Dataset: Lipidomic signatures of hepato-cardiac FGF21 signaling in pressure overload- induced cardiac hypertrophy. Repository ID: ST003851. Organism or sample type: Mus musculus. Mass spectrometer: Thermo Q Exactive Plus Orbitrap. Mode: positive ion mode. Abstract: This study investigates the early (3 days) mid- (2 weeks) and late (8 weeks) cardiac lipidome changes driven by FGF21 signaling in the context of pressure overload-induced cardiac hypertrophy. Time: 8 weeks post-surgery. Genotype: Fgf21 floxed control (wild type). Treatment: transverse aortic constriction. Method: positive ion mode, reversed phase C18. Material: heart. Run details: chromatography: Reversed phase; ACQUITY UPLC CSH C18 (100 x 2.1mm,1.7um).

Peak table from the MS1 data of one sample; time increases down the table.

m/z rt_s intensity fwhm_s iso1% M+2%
302.2226 474 3.8e5 27 - -
209.1761 474 3.7e5 35 - -
219.1686 476 9.8e5 33 - -
238.2026 476 8.9e5 29 - -
213.1680 476 5.8e5 64 - -
152.1435 476 5.7e5 23 - -
183.1214 476 5.3e5 23 - -
185.2014 476 4.8e5 15 - -
208.1527 476 4.6e5 27 - -
183.1574 476 4.6e5 25 - -
294.1813 476 4.0e5 21 - -
280.2383 476 3.8e5 25 - -
238.1074 476 3.8e5 31 - -
307.2016 476 3.8e5 15 - -
266.1387 478 5.3e5 17 - -
238.1438 478 4.8e5 29 - -
249.1791 478 4.6e5 19 - -
293.1971 478 3.9e5 17 - -
253.2104 478 3.9e5 21 - -
1494.1478 479 9.8e5 13 91 -
161.1156 479 4.9e5 29 - -
265.1546 479 4.9e5 21 - -
276.1706 479 4.8e5 19 - -
296.2332 481 5.4e5 21 - -
822.6025 481 5.1e5 9 - -
1460.1066 483 9.3e5 8 91 -
1012.7450 485 4.8e5 10 - -
152.0708 485 4.0e5 27 - -
661.4940 485 3.8e5 23 - -
162.1027 485 3.7e5 17 - -
981.7395 487 7.5e5 8 - -
987.7496 487 7.0e5 8 - -
162.1124 489 5.0e5 25 - -
685.6249 489 4.4e5 18 - -
209.1843 489 4.3e5 12 - -
702.6226 491 5.2e5 24 - -
795.6095 493 4.6e5 8 - -
354.2790 497 8.4e5 12 - -
919.6533 499 8.1e5 8 - -
226.1202 499 6.6e5 8 - -
